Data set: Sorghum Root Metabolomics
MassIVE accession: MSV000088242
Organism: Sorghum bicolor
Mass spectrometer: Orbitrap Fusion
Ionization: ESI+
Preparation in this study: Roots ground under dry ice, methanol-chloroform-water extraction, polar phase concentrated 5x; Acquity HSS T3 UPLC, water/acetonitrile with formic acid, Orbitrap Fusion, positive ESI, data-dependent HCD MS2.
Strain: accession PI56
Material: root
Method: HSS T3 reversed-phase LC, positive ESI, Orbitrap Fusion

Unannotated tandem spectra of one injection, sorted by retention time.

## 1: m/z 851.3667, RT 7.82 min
173.1326|6 / 191.1426|6 / 203.0524|100 / 268.7156|2 /
393.1891|42 / 432.7138|2 / 437.1794|43 / 437.2466|2

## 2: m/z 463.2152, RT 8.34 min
99.2716|4 / 99.5869|4 / 105.2559|4 / 121.0276|5 /
173.4996|16 / 173.5190|14 / 434.1379|5 / 463.2156|100

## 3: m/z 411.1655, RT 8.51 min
86.0961|4 / 124.9995|3 / 143.0449|3 / 184.0732|100 /
203.1058|4 / 204.1101|8 / 232.1050|5 / 280.0455|3 /
292.1199|3

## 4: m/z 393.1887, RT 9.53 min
123.9278|3 / 143.0526|3 / 393.1878|100

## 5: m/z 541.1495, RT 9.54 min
121.0280|11 / 170.1405|3 / 183.1993|3 / 255.0654|7 /
267.0649|11 / 268.0724|29 / 269.0800|20 / 271.0595|5 /
285.0752|94 / 295.0598|6 / 295.0962|82 / 373.0691|18 /
374.0776|34 / 375.0868|11 / 389.1029|6 / 405.0966|12 /
415.1158|14 / 509.1221|16 / 541.1481|100

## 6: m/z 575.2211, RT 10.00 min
170.0802|5 / 241.0941|7 / 266.3198|4 / 357.1155|4 /
385.1375|8 / 445.1572|12 / 515.2012|15 / 575.2217|100

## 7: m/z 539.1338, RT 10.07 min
94.8801|2 / 95.0848|3 / 107.0629|2 / 118.8981|2 /
188.0956|2 / 213.0295|2 / 297.8575|2 / 348.9011|3 /
357.1171|3 / 375.7352|3 / 376.1393|3 / 385.0705|18 /
386.0787|18 / 399.0853|2 / 401.1017|10 / 489.0963|7 /
506.1010|11 / 521.0342|5 / 521.1232|100

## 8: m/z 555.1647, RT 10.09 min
121.0278|8 / 153.0540|2 / 252.0773|5 / 255.0673|2 /
267.0652|9 / 268.0728|35 / 269.0806|24 / 282.0891|2 /
285.0759|5 / 295.0654|1 / 295.0963|60 / 299.0913|100 /
330.9707|1 / 373.0703|6 / 387.0866|18 / 388.0943|32 /
389.1018|8 / 403.1180|6 / 405.0993|1 / 411.2009|2 /
415.1174|11 / 419.1131|10 / 420.1195|2 / 493.2421|7 /
495.2193|3 / 523.1392|17 / 555.1646|83

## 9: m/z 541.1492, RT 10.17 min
121.0283|4 / 255.0654|15 / 269.0810|82 / 295.0968|100 /
321.0768|2 / 383.0916|24 / 388.0940|2 / 397.1088|1 /
398.1151|55 / 405.0974|4 / 415.1177|10 / 479.2522|1 /
523.1378|9

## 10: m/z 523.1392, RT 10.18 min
121.0276|5 / 245.8778|4 / 255.0648|20 / 257.1905|10 /
269.0808|67 / 289.1254|4 / 367.0457|4 / 383.0916|50 /
398.1153|100 / 403.0810|10 / 425.1341|4

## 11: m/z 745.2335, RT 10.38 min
85.0221|3 / 228.8978|2 / 269.0810|5 / 359.8680|3 /
421.0616|4 / 421.1279|100 / 501.5234|3 / 541.0638|3 /
575.2415|3 / 583.1807|36

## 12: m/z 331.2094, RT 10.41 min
270.0522|3 / 313.0344|2 / 315.0495|13 / 331.2090|100

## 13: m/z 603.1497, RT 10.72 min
109.1006|5 / 121.0278|44 / 156.1781|3 / 267.0659|7 /
269.0815|7 / 285.0756|42 / 294.3121|3 / 295.0964|93 /
331.3685|4 / 363.0862|6 / 391.0818|13 / 405.0972|100 /
406.1029|5 / 415.1176|11 / 473.2447|4 / 541.1495|83

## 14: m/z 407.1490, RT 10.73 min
121.0279|11 / 160.9433|6 / 311.6826|6 / 390.9264|7 /
407.1490|100

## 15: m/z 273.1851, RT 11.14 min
95.0847|4 / 120.9345|3 / 154.0219|4 / 176.1431|100 /
202.1585|3 / 204.1738|9 / 256.2149|6

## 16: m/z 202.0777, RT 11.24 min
85.7791|3 / 133.1013|3 / 143.0252|100 / 173.5092|14 /
202.0778|3

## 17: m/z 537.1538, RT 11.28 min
135.1166|3 / 137.0592|3 / 165.0550|2 / 193.1587|3 /
210.9935|2 / 213.0912|3 / 269.0807|100 / 271.0562|2 /
345.0746|4 / 383.0912|49 / 398.0530|3 / 398.1145|100 /
402.1104|5 / 417.0966|15

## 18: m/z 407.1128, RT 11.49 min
121.0284|6 / 220.9847|3 / 269.0813|8 / 281.0807|11 /
380.7421|3 / 407.1125|100

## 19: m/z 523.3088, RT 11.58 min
83.0117|1 / 189.1644|2 / 203.1425|16 / 207.1747|5 /
255.0655|3 / 269.0797|6 / 371.0908|5 / 383.0917|3 /
387.0268|2 / 387.0861|100 / 387.1445|2 / 398.1156|4 /
405.6953|2 / 425.3409|21 / 466.1122|2

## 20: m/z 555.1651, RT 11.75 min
83.9408|3 / 121.0280|44 / 135.0438|4 / 161.9790|3 /
255.0644|19 / 267.0652|9 / 268.0726|21 / 269.0499|3 /
269.0807|100 / 281.0800|4 / 283.0611|4 / 284.9495|3 /
285.0740|4 / 295.0964|89 / 299.0913|88 / 334.8972|3 /
373.0699|4 / 387.0862|11 / 388.0941|21 / 389.1026|6 /
415.1194|6 / 417.0943|4 / 419.1127|37 / 435.1038|6 /
523.1385|8 / 555.1643|40

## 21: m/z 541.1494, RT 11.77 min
121.0281|11 / 155.0102|3 / 217.1221|6 / 235.1343|1 /
255.0651|49 / 255.0961|2 / 269.0808|49 / 281.0809|100 /
299.2588|2 / 307.0593|2 / 383.0915|46 / 384.0992|36 /
387.0837|1 / 401.1020|10 / 405.0977|5 / 523.1381|13

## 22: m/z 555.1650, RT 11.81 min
121.0280|45 / 216.1358|5 / 255.0650|46 / 268.0725|22 /
269.0487|8 / 269.0806|100 / 281.0815|13 / 283.0598|11 /
295.0964|100 / 299.0543|8 / 299.0912|90 / 373.0699|6 /
387.0862|12 / 388.0928|23 / 389.1027|7 / 398.1116|6 /
401.0671|5 / 405.1006|4 / 415.1180|12 / 417.0989|9 /
419.0735|16 / 419.1237|8 / 493.7948|5 / 523.1423|9 /
537.1279|14 / 555.1653|63

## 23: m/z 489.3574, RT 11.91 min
126.9298|49 / 133.1008|70 / 147.1155|62 / 151.1113|59 /
185.1318|57 / 406.8894|56 / 463.1837|62 / 471.3499|100 /
489.3597|65

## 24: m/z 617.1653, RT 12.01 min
107.0095|5 / 121.0279|100 / 295.0966|7 / 327.0855|36 /
447.1035|9

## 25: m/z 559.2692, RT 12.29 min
160.9743|5 / 217.9907|7 / 293.0830|9 / 319.0967|30 /
345.1151|8 / 357.1119|8 / 387.1575|11 / 477.1927|8 /
511.7881|6 / 559.2692|100

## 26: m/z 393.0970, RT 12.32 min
91.0844|4 / 155.0100|8 / 197.9480|5 / 197.9724|4 /
203.0029|4 / 255.0648|28 / 257.0455|5 / 267.0650|100 /
268.0724|4

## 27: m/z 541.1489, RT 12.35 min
102.1211|6 / 121.0279|93 / 181.9048|5 / 189.9086|6 /
255.0646|17 / 256.0195|6 / 269.0807|100 / 281.0809|78 /
295.0966|7 / 421.1298|8

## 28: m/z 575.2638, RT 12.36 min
206.9247|3 / 281.0808|4 / 417.1326|4 / 575.2635|100

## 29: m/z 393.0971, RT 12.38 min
95.0847|4 / 155.0101|13 / 170.8514|4 / 255.0325|4 /
255.0643|26 / 267.0318|6 / 267.0648|100 / 268.0722|7

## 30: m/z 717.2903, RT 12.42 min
85.0221|5 / 218.7485|5 / 331.0972|7 / 343.0953|13 /
387.1581|17 / 401.1735|6 / 415.1892|26 / 417.8554|6 /
473.1960|20 / 543.2744|91 / 673.3008|100 / 717.2896|64

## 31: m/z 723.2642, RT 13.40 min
97.8912|5 / 136.0918|5 / 187.0582|6 / 320.1047|89 /
373.1414|7 / 416.1591|6 / 457.2018|33 / 475.2118|42 /
503.2135|6 / 520.8169|6 / 587.2905|7 / 606.8687|6 /
619.2550|7 / 637.2680|15 / 679.2749|100

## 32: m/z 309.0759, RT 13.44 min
80.3683|3 / 119.6669|3 / 173.4975|10 / 173.5164|18 /
281.0817|7 / 294.0531|8 / 309.0754|100

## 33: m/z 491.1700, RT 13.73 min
90.8837|1 / 307.0596|11 / 317.0804|2 / 473.1588|13 /
491.1693|100

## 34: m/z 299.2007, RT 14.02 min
109.1210|4 / 115.8956|5 / 145.1006|31 / 282.2788|100

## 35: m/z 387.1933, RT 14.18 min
83.0487|8 / 89.9806|1 / 101.0594|3 / 175.0153|100 /
181.0252|2 / 193.0253|3 / 227.0470|10 / 231.0780|16 /
275.0685|22 / 331.1316|46 / 331.1745|3

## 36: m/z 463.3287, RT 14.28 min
88.0751|10 / 88.1117|5 / 293.1848|3 / 376.2588|100

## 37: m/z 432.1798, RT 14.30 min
173.4987|11 / 173.5170|17 / 174.9391|5 / 432.1794|100

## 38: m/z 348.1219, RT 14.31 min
83.9980|5 / 100.9766|6 / 293.9714|7 / 348.1218|100

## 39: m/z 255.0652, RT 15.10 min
91.3158|3 / 173.4975|12 / 173.5164|28 / 185.4683|4 /
198.2020|4 / 255.0649|100

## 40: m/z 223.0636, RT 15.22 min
91.5259|17 / 101.4224|19 / 107.0852|22 / 171.6638|20 /
173.4964|38 / 173.5135|100 / 200.9850|20 / 209.0116|33
